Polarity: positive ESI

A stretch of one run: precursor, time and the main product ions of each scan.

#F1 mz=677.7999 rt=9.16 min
-----
101.0949	3.9
108.0841	6.1
115.0743	3.8
117.0917	9.4
137.1056	7.4
166.1274	3.9
175.1330	7.5
186.1227	5.1
215.1488	4.1
233.1734	3.9
447.2931	7.3
477.3076	3.1
621.4131	3.5
674.4824	6.2
674.9973	11.8
675.4474	3.6
675.5002	8.1
677.7933	100.0
-----

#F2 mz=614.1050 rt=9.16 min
-----
81.0295	31.2
87.0423	30.0
108.0858	100.0
115.0737	39.4
117.0893	53.4
137.1046	58.4
166.1276	70.4
175.1339	52.7
186.1227	25.7
195.1480	43.3
195.8029	30.5
196.1379	38.4
215.1497	35.4
233.1745	76.2
389.2541	27.1
447.2912	39.6
505.3273	30.1
563.3727	25.9
-----

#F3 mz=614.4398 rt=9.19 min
-----
81.0305	32.2
87.0430	39.6
101.0936	23.2
108.0853	94.8
115.0734	34.9
117.0905	100.0
137.1056	69.3
166.1267	59.2
175.1339	62.4
186.1234	46.7
195.1502	37.8
195.8040	29.3
215.1455	51.1
233.1734	43.1
273.1873	22.4
389.2511	25.6
447.2946	49.8
563.3770	29.2
-----

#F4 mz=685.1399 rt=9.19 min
-----
99.0795	55.7
101.0954	36.2
108.0861	30.1
117.0908	70.1
137.1059	32.1
175.1316	100.0
233.1768	47.9
447.2890	29.2
453.2853	29.4
466.3033	32.6
503.3197	33.3
505.3403	39.1
563.3697	32.8
628.7526	32.8
682.1173	33.3
682.4442	38.9
682.7826	40.5
683.4636	76.4
-----

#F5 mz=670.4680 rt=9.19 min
-----
81.0307	43.2
87.0430	41.0
99.0793	26.3
108.0848	39.1
117.0900	100.0
157.1208	29.9
175.1337	57.3
215.1427	21.6
233.1743	46.6
243.1596	25.2
248.1614	22.7
277.1798	22.4
424.2675	24.6
438.2880	24.4
460.2960	22.7
667.4434	55.8
667.7776	75.6
668.4423	33.6
-----

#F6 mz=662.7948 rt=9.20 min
-----
81.0295	30.2
99.0787	57.5
101.0774	29.8
101.0968	25.8
108.0855	100.0
115.0728	25.6
117.0909	80.0
137.1048	38.1
166.1298	41.4
175.1326	50.2
186.1249	26.1
195.1491	32.8
233.1766	38.6
302.2069	33.3
447.2989	32.8
563.3815	39.5
660.4764	37.0
660.9673	36.1
-----

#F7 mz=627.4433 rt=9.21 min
-----
99.0797	51.6
115.0732	57.7
117.0888	83.4
175.1334	64.6
186.1231	86.5
215.1460	74.6
247.8282	87.7
248.1642	69.6
267.1765	58.4
305.8729	56.2
389.2525	86.9
447.2888	92.3
467.3088	56.2
505.3388	70.4
525.3535	51.6
563.3776	48.9
624.0317	100.0
624.0872	71.9
-----

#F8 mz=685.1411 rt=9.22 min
-----
99.0807	59.3
108.0860	31.0
115.0733	58.5
117.0899	100.0
175.1343	57.1
186.1234	38.0
215.1456	30.6
267.1786	33.9
446.2818	32.0
447.2941	50.1
505.3474	37.4
621.4218	30.8
628.7640	31.2
629.4317	34.3
682.1185	41.7
682.4563	51.6
682.7837	88.9
683.4650	69.2
-----

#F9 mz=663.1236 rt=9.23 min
-----
81.0307	2.9
99.0799	5.2
108.0842	10.9
115.0735	3.4
117.0903	10.7
137.1051	5.2
157.1213	4.2
166.1276	7.2
175.1318	8.0
186.1226	2.9
206.1408	3.1
215.1477	5.6
233.1760	6.4
389.2545	2.7
447.2894	3.6
563.3745	4.4
661.4693	7.4
663.1166	100.0
-----

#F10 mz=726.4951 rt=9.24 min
-----
99.0813	4.2
101.0959	4.0
108.0840	8.1
117.0918	11.7
157.1197	4.2
175.1302	10.5
195.1504	5.7
233.1735	5.1
247.8253	4.5
291.2171	4.9
331.2218	4.2
475.2978	4.5
505.3391	4.3
565.3547	4.1
723.5032	4.8
724.1530	5.1
724.5035	11.4
726.4908	100.0
-----

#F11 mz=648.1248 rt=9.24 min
-----
81.0311	56.5
87.0433	75.3
99.0780	56.0
108.0866	74.5
117.0930	96.6
118.0949	45.6
137.1037	54.0
175.1327	63.2
186.1242	62.8
195.8043	46.9
215.1482	59.4
233.1715	46.9
244.1674	73.2
447.2931	43.9
505.3367	42.7
563.3787	59.0
628.7595	100.0
644.4417	87.0
-----

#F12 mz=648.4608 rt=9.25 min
-----
99.0807	51.2
108.0836	100.0
115.0748	56.7
117.0886	81.1
130.0986	43.6
137.1088	38.5
175.1339	70.1
215.1507	85.6
233.1772	30.2
237.1640	29.2
244.1629	48.8
302.2038	30.9
389.2528	39.9
503.3213	43.6
505.3359	58.1
549.3704	35.4
563.3735	28.9
629.1081	36.1
-----

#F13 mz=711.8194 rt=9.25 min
-----
99.0787	10.6
108.0865	10.2
115.0747	10.3
117.0891	9.2
157.1214	13.6
175.1346	13.8
233.1730	5.5
431.2913	5.6
677.4539	6.5
692.4692	8.8
692.7920	5.6
707.8092	12.7
708.1472	10.4
708.4782	6.7
708.8403	5.8
709.8349	6.6
710.1758	7.3
711.8137	100.0
-----

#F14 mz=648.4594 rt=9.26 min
-----
87.0420	21.7
99.0787	35.4
108.0863	65.3
115.0745	39.0
117.0912	100.0
137.1079	27.3
175.1325	43.2
186.1271	26.8
188.1381	19.9
195.1479	20.7
215.1487	19.4
233.1725	26.9
389.2506	23.8
447.2920	22.7
505.3332	23.7
563.3671	25.9
621.4207	21.7
645.4548	19.9
-----

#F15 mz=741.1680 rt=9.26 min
-----
99.0796	4.2
108.0864	4.2
115.0744	2.9
117.0914	5.6
157.1208	2.0
166.1278	2.1
175.1285	4.2
186.1258	2.2
233.1766	2.2
253.1724	2.1
319.1736	2.2
447.2957	2.0
475.3054	2.1
737.5004	2.7
738.5351	3.1
739.1714	4.0
739.5142	8.0
741.1674	100.0
-----

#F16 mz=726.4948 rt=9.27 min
-----
87.0447	3.7
99.0797	6.8
101.0937	2.9
108.0841	4.7
115.0744	4.2
117.0889	4.6
157.1221	3.6
166.1290	2.6
175.1349	4.0
233.1747	5.0
391.2292	2.8
563.3774	3.7
621.4178	3.8
677.7910	3.5
723.4863	2.9
724.5022	6.0
724.8358	7.4
726.4899	100.0
-----

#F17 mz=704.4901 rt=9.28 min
-----
87.0421	23.8
101.0942	31.0
115.0740	39.0
117.0904	78.8
137.1055	31.5
175.1304	47.9
179.1108	25.8
195.1520	21.2
467.8144	28.1
482.3135	21.2
540.3539	29.8
648.7701	22.9
677.4594	23.2
700.7045	21.8
701.4690	100.0
701.8079	82.8
702.1405	53.0
702.4749	67.6
-----

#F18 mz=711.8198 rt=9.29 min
-----
87.0448	4.1
99.0791	4.1
101.0945	3.1
103.0759	4.4
108.0865	4.3
115.0737	4.5
117.0918	8.8
137.1062	11.2
175.1314	5.2
233.1763	6.3
244.1678	3.6
273.1844	4.2
663.1208	2.7
708.1501	2.8
709.4931	3.9
709.8320	6.6
710.1670	6.4
711.8149	100.0
-----

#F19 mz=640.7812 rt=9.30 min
-----
99.0789	22.6
101.0935	27.8
108.0853	86.7
115.0749	38.3
117.0907	100.0
137.1082	28.9
157.1232	29.2
166.1265	24.6
175.1325	55.9
215.1429	29.7
233.1738	44.4
247.8293	29.7
267.1743	41.2
380.2442	26.3
408.2571	25.4
467.3036	28.8
638.0856	39.5
638.4316	34.5
-----

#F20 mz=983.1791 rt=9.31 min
-----
117.0930	1.5
175.1334	1.7
199.1253	1.0
233.1786	2.0
447.2960	1.4
563.3749	1.0
621.4229	1.3
660.2589	1.1
679.4576	1.2
726.4890	1.0
853.5972	0.9
911.6099	0.9
955.6608	0.9
979.7031	1.0
980.2031	6.5
980.6973	3.3
981.1967	4.3
983.1796	100.0
-----

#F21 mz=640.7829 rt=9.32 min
-----
99.0796	32.8
108.0857	41.7
115.0747	31.1
117.0898	100.0
157.1223	28.1
175.1317	65.8
233.1753	49.2
244.1660	32.7
247.8291	46.8
267.1740	26.1
273.1833	30.3
389.2483	28.7
409.2652	26.3
447.2949	40.4
467.3062	37.3
505.3367	35.5
638.0891	41.2
638.4247	57.1
-----

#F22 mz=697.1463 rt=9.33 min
-----
87.0431	4.5
99.0820	4.8
108.0856	6.8
115.0790	4.4
117.0911	6.1
166.1263	5.9
175.1331	4.7
233.1699	6.8
291.2190	3.9
389.2519	3.2
447.2940	3.7
545.3598	4.3
549.3602	3.2
563.3697	3.7
663.4592	3.4
677.7900	4.0
695.4678	5.7
697.1385	100.0
-----

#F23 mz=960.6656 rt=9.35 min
-----
117.0894	1.6
226.1743	0.8
233.1746	2.0
262.1917	1.0
293.2112	0.8
561.3649	1.0
563.3778	0.8
679.4554	1.1
737.5103	1.1
738.5038	1.1
853.5870	0.8
911.6293	1.0
957.2048	0.8
957.6758	1.4
957.9948	0.9
958.1917	2.8
958.6910	4.6
960.6656	100.0
-----

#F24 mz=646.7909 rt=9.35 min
-----
87.0444	45.9
99.0804	43.6
108.0846	100.0
115.0736	79.2
117.0892	89.7
137.1073	49.9
166.1274	41.4
175.1337	43.1
186.1245	41.8
273.1866	41.4
305.8705	39.1
389.2465	48.1
447.2909	47.1
505.3398	57.1
563.3772	50.1
607.3987	34.6
621.4189	40.8
643.4324	32.8
-----

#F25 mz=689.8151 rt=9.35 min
-----
99.0810	48.6
115.0735	80.9
117.0900	99.2
157.1221	50.6
175.1331	60.6
262.8333	36.9
277.1785	53.1
301.2046	48.1
409.2620	41.1
431.2847	85.5
447.2939	49.4
511.3305	44.0
621.4152	44.8
648.1140	39.0
686.7856	74.7
687.1360	100.0
687.4504	80.9
687.7946	40.7
-----

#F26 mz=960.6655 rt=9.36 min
-----
87.0425	0.9
175.1323	1.3
233.1723	0.9
302.2077	1.2
447.2991	1.7
505.3366	1.8
563.3936	0.9
679.4551	1.5
737.5199	1.9
738.5061	1.0
853.5935	1.1
911.6426	0.9
957.1849	1.6
957.6866	1.4
957.9890	1.0
958.1898	3.6
958.6916	7.2
960.6662	100.0
-----

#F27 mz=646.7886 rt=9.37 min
-----
87.0408	53.9
108.0845	75.9
115.0750	43.8
117.0913	61.3
157.1193	43.8
166.1271	44.9
175.1313	90.8
215.1470	54.8
233.1726	83.6
244.1652	52.7
273.1900	40.2
305.8691	64.3
389.2507	69.6
447.2933	72.0
505.3358	100.0
563.3759	54.2
621.4207	81.0
643.7809	72.0
-----

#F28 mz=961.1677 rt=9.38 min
-----
101.0968	0.7
117.0905	1.1
175.1339	0.8
233.1747	1.3
505.3392	1.0
621.4236	0.9
679.4531	1.2
680.4730	0.8
737.5015	1.7
795.5411	1.1
911.6415	0.9
957.1752	0.8
957.6764	1.6
958.1916	4.8
958.6883	5.4
959.1909	4.3
959.6584	15.1
961.1675	100.0
-----

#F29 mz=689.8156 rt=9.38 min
-----
99.0789	38.1
115.0757	29.9
117.0920	100.0
157.1216	40.9
175.1370	28.8
186.1228	42.4
233.1757	61.2
267.1774	29.7
389.2538	44.5
409.2680	24.8
447.2887	22.0
467.8073	28.6
482.3101	39.0
505.3334	22.2
686.7899	82.0
687.1260	76.9
687.4536	51.7
687.7896	37.5
-----

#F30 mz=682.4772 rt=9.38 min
-----
87.0430	43.4
99.0784	83.5
101.0955	50.0
108.0858	53.3
115.0736	48.9
117.0891	100.0
157.1225	36.1
166.1302	65.0
175.1310	89.1
186.1236	52.5
195.1471	34.3
233.1793	45.3
389.2463	70.8
401.2335	34.3
621.4127	47.1
679.4632	33.6
680.4662	39.0
680.5068	39.0
-----

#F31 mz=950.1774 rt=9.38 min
-----
117.0911	63.6
175.1319	71.2
215.1475	36.9
233.1773	36.9
244.1659	70.9
273.1879	100.0
302.2054	87.5
331.2290	68.6
360.2503	51.0
505.3336	61.5
563.3807	42.2
621.4178	74.8
679.4531	46.7
737.5002	63.3
795.5425	50.7
853.5857	45.2
946.1471	83.1
946.6506	55.8
-----

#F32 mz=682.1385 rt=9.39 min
-----
81.0304	7.1
99.0781	5.6
101.0956	5.5
108.0865	11.1
115.0743	7.7
117.0900	15.6
137.1073	8.9
166.1267	10.2
175.1321	14.2
186.1224	5.3
195.1497	5.2
195.8037	8.3
215.1452	9.9
233.1749	9.4
273.1895	7.7
678.4528	7.7
680.4724	6.1
682.1308	100.0
-----

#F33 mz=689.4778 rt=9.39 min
-----
81.0299	44.1
87.0428	35.0
115.0769	29.9
117.0894	83.4
157.1203	46.7
175.1338	52.3
186.1217	33.3
233.1757	52.9
247.8287	26.4
351.2254	27.0
409.7697	27.4
438.7888	29.9
482.3169	32.9
505.3413	28.3
686.7820	48.6
687.1221	100.0
687.4591	46.3
687.7922	29.5
-----

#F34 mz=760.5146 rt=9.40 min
-----
81.0297	5.2
99.0787	9.3
117.0897	10.2
157.1225	4.7
215.1391	5.7
345.2239	3.8
361.2219	3.8
381.2385	3.6
701.7896	4.4
711.4841	4.3
711.8143	5.2
712.1575	4.3
756.5195	5.8
757.0151	5.1
757.5272	8.9
758.5292	9.0
758.8554	10.7
760.5117	100.0
-----

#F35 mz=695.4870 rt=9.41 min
-----
99.0790	43.1
108.0848	45.3
115.0757	41.1
117.0899	56.7
137.1052	33.6
157.1245	37.5
175.1332	77.3
186.1206	33.2
215.1494	28.7
233.1731	39.7
273.1882	29.8
447.2945	32.2
505.3311	36.6
563.3795	33.0
691.7969	100.0
692.1345	49.2
692.4683	44.3
695.4844	41.5
-----

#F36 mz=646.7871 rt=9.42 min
-----
99.0788	62.3
117.0892	35.2
267.1772	57.3
273.1848	75.8
286.8523	40.9
302.2111	52.7
302.7110	49.5
305.8728	100.0
380.2470	46.3
387.2300	36.3
389.2528	82.9
467.3065	55.9
496.3266	49.1
505.3293	58.0
525.3486	38.4
563.3727	62.3
621.4218	76.9
643.7698	48.4
-----

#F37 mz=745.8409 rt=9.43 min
-----
99.0791	4.8
108.0851	3.2
117.0903	4.9
320.2395	2.8
371.2704	3.0
387.2394	2.4
445.2782	3.3
447.2899	3.1
546.3793	2.6
696.8027	2.8
697.1334	5.7
709.4703	2.7
742.5307	4.3
743.5697	4.2
743.8446	3.2
744.1384	4.0
744.1830	5.7
745.8368	100.0
-----

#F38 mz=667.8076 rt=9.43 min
-----
87.0424	48.7
99.0781	76.8
117.0901	100.0
137.1063	77.6
157.1219	64.5
175.1329	82.0
215.1576	33.3
229.8236	32.9
233.1801	38.6
244.1702	31.6
273.1855	48.7
447.2911	52.6
505.3358	39.9
648.1072	51.8
648.4342	95.6
664.1186	43.0
665.4660	60.5
666.1050	64.9
-----

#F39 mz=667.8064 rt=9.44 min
-----
117.0880	57.9
137.1053	68.2
157.1172	42.9
166.1296	31.9
175.1312	72.1
215.1523	50.8
229.8263	28.0
233.1763	29.1
234.8315	31.5
243.1573	30.7
313.2041	27.6
447.2852	31.9
505.3397	37.4
621.4152	37.4
648.1025	83.1
648.4361	100.0
649.1161	29.5
664.1111	44.9
-----

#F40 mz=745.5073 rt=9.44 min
-----
87.0418	5.2
99.0816	4.0
108.0865	3.9
115.0759	4.8
117.0885	4.2
137.1065	4.5
166.1288	6.7
175.1334	3.8
233.1722	6.0
621.4199	5.2
697.1364	4.0
741.5016	4.1
741.8408	7.2
742.0201	8.8
743.5245	4.0
743.5526	3.8
743.8508	8.9
745.5054	100.0
-----

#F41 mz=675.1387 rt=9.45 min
-----
81.0302	42.5
99.0787	33.9
108.0845	25.4
115.0746	29.1
117.0905	100.0
175.1329	58.0
186.1254	26.6
215.1463	29.7
233.1727	34.1
247.8326	30.4
281.8522	35.1
438.2819	26.9
460.2981	29.3
563.3792	35.5
671.4469	27.4
672.1155	45.2
672.4496	63.1
672.7841	34.6
-----

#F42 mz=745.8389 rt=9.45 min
-----
87.0429	4.7
108.0848	2.4
117.0913	3.2
157.1206	2.9
166.1235	3.5
175.1342	2.6
188.1406	2.5
447.2928	2.6
489.3165	2.5
549.3599	2.7
563.3852	2.7
697.1376	5.9
742.0178	2.6
742.5024	5.0
742.5715	2.6
743.8564	9.4
744.1839	8.6
745.8371	100.0
-----

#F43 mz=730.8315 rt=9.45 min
-----
99.0784	7.2
115.0719	7.2
117.0882	10.1
175.1310	5.7
215.1498	5.7
230.1398	6.8
711.4852	6.7
712.1553	6.8
712.4828	5.6
726.8326	18.5
727.0415	8.1
727.1520	17.7
727.4996	9.6
727.5639	8.4
727.8263	12.9
728.9852	9.3
729.1901	6.3
730.8264	100.0
-----

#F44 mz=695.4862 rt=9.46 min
-----
81.0291	31.0
117.0899	58.7
157.1207	19.6
175.1335	23.3
247.8281	22.1
325.2182	26.3
331.2103	24.5
389.2596	27.1
447.2965	37.3
453.2892	20.5
505.3287	20.3
651.4370	23.1
691.4657	20.8
691.7917	100.0
692.1217	66.9
692.4679	57.6
693.2073	31.5
695.4818	73.2
-----

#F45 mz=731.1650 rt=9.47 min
-----
101.0956	3.8
115.0749	3.4
157.1026	3.2
175.1328	5.7
195.1470	3.4
233.1800	4.8
273.1845	3.7
389.2448	3.1
438.7819	3.3
445.2719	3.2
505.3332	3.1
619.4092	3.6
727.1605	3.9
727.4937	4.3
727.5488	3.1
729.1840	4.7
729.5062	8.6
731.1630	100.0
-----

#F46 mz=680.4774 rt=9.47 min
-----
99.0798	46.2
115.0750	64.1
117.0905	100.0
157.1242	64.7
175.1324	42.9
215.1478	43.8
244.1623	44.1
273.1895	35.3
281.8531	36.8
389.2511	37.4
433.2869	35.3
447.2935	48.2
505.3318	50.9
676.8084	37.1
677.4541	52.1
677.7969	88.2
678.4535	40.6
678.7002	46.2
-----

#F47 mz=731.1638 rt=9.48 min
-----
99.0790	4.5
101.0938	4.0
108.0864	5.6
115.0759	6.1
117.0902	8.1
137.1062	2.6
175.1326	7.0
233.1753	5.8
389.2594	2.7
419.2658	3.2
447.2995	4.3
682.1302	3.7
727.4956	4.5
728.5106	3.5
729.1724	4.6
729.5160	9.0
729.5795	2.6
731.1627	100.0
-----

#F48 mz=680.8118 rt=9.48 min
-----
99.0795	59.0
101.0979	39.0
108.0852	56.1
117.0900	100.0
137.1061	34.3
175.1332	42.6
233.1777	49.6
301.2022	30.1
349.2588	28.3
447.2903	42.8
489.3224	29.3
505.3343	57.1
564.3845	32.0
677.4555	39.5
677.7928	35.1
678.1256	30.6
678.4512	48.0
680.8027	29.1
-----

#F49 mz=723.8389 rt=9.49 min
-----
101.0964	22.2
197.1151	20.9
233.1778	22.8
313.2017	24.7
397.2906	24.7
438.2877	21.3
453.7943	37.8
482.3124	23.8
505.3368	21.6
563.3761	25.0
678.4517	25.9
682.4756	28.4
683.1232	22.5
720.8087	63.8
721.1526	55.3
721.4843	100.0
721.8110	37.5
722.1501	41.3
-----

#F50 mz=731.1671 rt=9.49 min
-----
99.0791	4.8
108.0853	2.6
117.0901	7.0
137.1065	4.6
157.1203	2.2
166.1285	6.9
175.1323	3.7
233.1763	3.5
273.1895	2.6
281.8539	2.4
711.8039	2.8
723.8390	2.7
727.8225	2.6
728.5010	4.1
729.1797	4.6
729.5146	7.7
729.5748	2.4
731.1622	100.0
-----

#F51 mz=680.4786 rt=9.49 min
-----
99.0804	64.3
101.0956	35.1
108.0825	49.3
117.0895	100.0
175.1315	83.4
215.1487	88.6
233.1732	47.7
262.8353	35.7
273.1857	37.0
282.1876	36.4
301.1978	40.6
389.2558	49.0
621.4209	41.2
677.4606	58.4
677.7880	37.3
678.1194	50.3
678.4661	47.7
680.4754	71.1
-----

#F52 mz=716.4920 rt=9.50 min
-----
99.0787	6.0
101.0631	5.0
108.0840	7.5
115.0764	6.3
117.0913	17.8
159.1190	6.0
175.1390	7.1
262.8544	6.1
409.2716	6.0
697.1448	7.5
697.4733	7.9
698.1586	5.2
712.4761	9.5
712.8181	20.3
713.0088	10.7
713.1498	11.8
714.5069	12.9
716.4852	100.0
-----

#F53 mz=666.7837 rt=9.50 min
-----
87.0433	8.1
101.0968	11.3
108.0846	15.3
115.0721	15.2
117.0904	19.5
157.1241	11.9
166.1282	11.2
175.1322	19.6
195.8035	8.9
215.1458	9.0
233.1738	14.9
389.2466	10.6
447.2995	10.1
505.3358	7.5
621.4139	8.3
663.1166	10.1
663.4398	11.6
666.7819	100.0
-----

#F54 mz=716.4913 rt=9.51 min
-----
81.0293	6.7
87.0464	4.6
99.0798	10.4
108.0863	11.1
117.0888	10.7
137.1054	6.8
233.1720	9.0
387.2359	4.6
447.2926	6.5
497.3158	5.0
505.3293	6.3
697.1285	9.5
712.4907	4.7
712.8251	4.3
713.4914	5.3
713.5336	4.3
714.8393	5.7
716.4869	100.0
-----

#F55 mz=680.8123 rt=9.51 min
-----
101.0952	45.9
108.0853	73.9
137.1047	56.5
157.1239	57.5
175.1337	55.1
186.1254	58.0
215.1478	73.5
247.8294	46.9
267.1774	73.5
438.2844	50.3
447.2935	55.6
467.3059	60.9
505.3405	53.2
621.4200	100.0
661.4568	52.2
677.4560	85.5
677.7908	96.2
680.8099	95.2
-----

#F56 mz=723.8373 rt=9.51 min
-----
87.0430	53.9
108.0858	71.5
117.0884	54.4
175.1319	58.5
233.1727	56.0
301.2019	49.2
409.2651	41.5
409.7703	40.4
569.8792	39.4
621.4177	70.5
666.7872	71.0
667.4544	75.6
667.7857	74.1
682.4634	58.5
720.8085	51.3
721.1512	78.2
721.4796	100.0
721.8123	44.0
-----

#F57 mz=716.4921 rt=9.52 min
-----
81.0309	3.5
87.0422	5.3
99.0794	3.1
108.0847	6.5
115.0745	3.4
117.0886	10.1
157.1217	3.1
215.1458	4.2
233.1768	6.7
668.1223	3.1
697.1424	4.4
712.4842	3.1
712.8215	4.1
713.5048	3.7
714.5058	4.7
714.8345	6.0
714.9686	4.1
716.4864	100.0
-----

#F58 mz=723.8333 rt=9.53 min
-----
101.0960	58.2
117.0900	74.5
175.1301	73.1
233.1770	59.5
291.2274	41.4
389.2555	48.5
419.2661	41.4
445.2795	53.3
447.2908	55.5
453.2909	43.2
667.1221	48.5
667.4525	72.3
667.7827	63.0
668.1148	53.3
720.8166	43.6
721.1448	52.0
721.4857	100.0
722.1493	50.7
-----

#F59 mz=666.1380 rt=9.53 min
-----
108.0847	100.0
117.0909	85.2
137.1049	35.2
157.1242	48.6
166.1271	63.1
175.1306	99.0
233.1741	51.7
247.8303	41.0
267.1752	37.2
331.2047	46.6
389.2497	57.6
447.2883	38.3
607.3948	35.9
619.4001	41.7
621.4182	54.2
662.7904	77.2
663.1201	77.2
663.4503	76.2
-----

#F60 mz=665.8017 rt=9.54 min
-----
87.0427	37.5
99.0783	45.0
108.0861	100.0
117.0895	64.2
137.1064	51.2
157.1017	33.9
175.1315	66.1
195.1455	38.4
233.1765	33.9
267.1754	52.8
429.2836	32.9
433.2774	32.7
505.3385	39.3
563.3732	40.0
621.4273	46.9
662.7888	46.4
663.1111	62.8
663.4473	49.8
-----

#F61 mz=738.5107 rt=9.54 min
-----
101.0948	18.5
117.0896	35.9
175.1360	31.8
233.1701	21.8
244.1656	25.7
273.1905	20.9
389.2488	22.2
497.3230	24.2
504.3234	19.3
682.1307	78.0
682.4589	100.0
682.7972	56.2
683.1334	30.0
735.4912	21.8
735.8209	27.5
736.1433	22.4
736.4898	32.3
738.5068	19.9
-----

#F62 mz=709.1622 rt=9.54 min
-----
81.0309	34.4
87.0459	23.4
99.0787	54.0
101.0951	24.3
117.0898	77.4
166.1288	27.0
175.1312	43.3
186.1256	35.6
233.1720	32.3
248.1625	27.3
489.3269	33.2
510.3275	22.0
518.3517	23.1
667.7949	27.6
682.7944	26.7
706.1373	68.8
706.4738	100.0
706.7981	64.4
-----

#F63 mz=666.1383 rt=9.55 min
-----
81.0302	52.4
99.0802	100.0
108.0845	71.3
115.0744	48.2
117.0908	85.0
175.1312	80.4
186.1213	50.7
247.8271	64.7
438.2836	65.0
447.2912	79.7
487.3248	42.3
505.3358	74.5
563.3754	79.0
621.4135	46.9
662.7791	43.0
663.1165	58.1
663.4579	60.8
666.1432	60.5
-----

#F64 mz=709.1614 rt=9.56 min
-----
81.0295	26.4
99.0800	23.5
115.0704	31.5
117.0914	39.3
175.1324	39.8
214.1371	17.5
223.8110	22.9
227.8114	25.5
244.1658	32.1
387.2353	23.2
429.2829	26.1
438.7908	20.1
489.3245	29.8
670.4643	17.8
706.1394	73.6
706.4728	100.0
706.8062	55.6
707.1407	33.5
-----

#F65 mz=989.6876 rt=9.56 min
-----
117.0923	1.3
166.1294	2.0
371.2317	0.8
412.3127	1.1
435.4804	1.0
447.3015	1.5
505.3387	1.3
563.3795	0.9
621.4167	1.1
716.1467	0.9
737.5127	0.9
853.5895	1.7
919.6339	1.0
967.6791	1.1
986.7037	1.6
987.2072	4.9
987.7122	4.8
989.6879	100.0
-----

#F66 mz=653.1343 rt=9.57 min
-----
87.0429	42.3
99.0798	46.5
101.0946	34.5
108.0857	100.0
117.0892	90.3
137.1060	66.5
157.1215	50.1
166.1268	59.6
175.1325	64.1
185.1180	32.3
186.1255	39.6
195.1476	44.9
195.8031	68.8
215.1481	82.2
233.1727	37.0
447.2927	33.2
505.3353	31.3
563.3743	34.2
-----

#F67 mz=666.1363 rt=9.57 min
-----
81.0303	58.5
99.0787	54.6
108.0861	69.5
117.0906	100.0
175.1300	75.5
233.1742	82.6
273.1855	58.5
331.2107	66.0
380.2540	55.0
389.2564	64.2
438.2852	61.3
447.2908	93.6
505.3346	68.8
563.3747	74.8
621.4153	87.3
662.7909	50.0
663.1235	58.5
663.4605	44.3
-----

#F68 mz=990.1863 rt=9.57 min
-----
87.0436	2.0
175.1273	1.8
291.2175	1.3
371.7761	0.8
447.2954	1.0
505.3396	1.1
563.3753	0.9
621.4205	0.8
679.4642	0.9
910.1115	0.9
911.6199	1.2
986.7089	1.1
987.2072	5.4
987.7106	7.1
988.2131	2.0
988.5156	0.9
988.6795	18.1
990.1883	100.0
-----

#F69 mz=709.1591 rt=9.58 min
-----
99.0783	77.9
115.0768	40.1
117.0916	57.3
137.1072	34.8
175.1305	61.8
267.1825	42.3
273.1882	36.0
320.8857	37.5
335.2189	41.6
447.2880	36.7
453.2992	35.6
467.3097	38.9
496.3344	44.9
679.4581	38.2
706.1397	100.0
706.4691	88.8
706.8053	64.8
707.4779	36.0
-----

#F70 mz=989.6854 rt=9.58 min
-----
213.1090	0.9
271.1494	0.7
389.2518	1.0
506.3431	0.8
507.3351	0.7
545.3836	1.0
679.4534	1.5
745.5157	0.9
795.5437	1.3
796.5493	0.8
853.5649	1.1
912.6478	0.8
986.1805	1.0
986.2197	0.7
987.0536	1.0
987.2119	3.2
987.7047	5.7
989.6874	100.0
-----

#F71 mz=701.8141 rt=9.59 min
-----
81.0291	4.2
87.0431	3.3
99.0803	5.3
101.0973	5.1
108.0849	7.7
115.0744	3.4
117.0895	9.1
137.1053	4.1
166.1278	5.5
175.1334	11.1
215.1467	5.6
233.1728	4.2
244.1647	4.0
505.3332	3.6
682.1342	5.3
682.7988	4.3
699.5496	3.3
701.8098	100.0
-----

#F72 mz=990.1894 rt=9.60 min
-----
101.0933	1.0
117.0903	2.3
175.1349	0.8
447.2900	1.3
505.3368	0.8
563.3964	0.9
621.4225	1.4
679.4613	0.9
739.5096	1.1
795.5417	2.0
853.5820	1.5
969.6809	1.1
986.6948	0.8
987.2227	2.3
987.7195	6.0
988.2096	3.2
988.6832	7.5
990.1886	100.0
-----

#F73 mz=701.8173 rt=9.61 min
-----
99.0794	6.5
108.0838	6.0
117.0910	10.4
157.1210	4.1
166.1272	3.0
175.1347	8.6
186.1249	3.0
215.1458	4.3
233.1754	7.3
273.1898	3.0
447.2951	4.4
467.8149	3.4
679.4570	3.1
682.1375	3.3
698.4821	3.1
699.4938	5.5
700.1575	3.6
701.8097	100.0
-----

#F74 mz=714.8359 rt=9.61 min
-----
81.0300	19.9
87.0426	23.1
99.0795	46.0
117.0889	24.8
157.1187	22.9
166.1287	18.2
233.1790	33.9
273.1920	18.0
291.2157	21.6
447.2850	25.2
563.3773	32.4
667.7866	20.8
679.4589	17.6
711.1397	100.0
711.4737	60.8
711.8135	56.6
712.1348	22.0
714.8304	34.5
-----
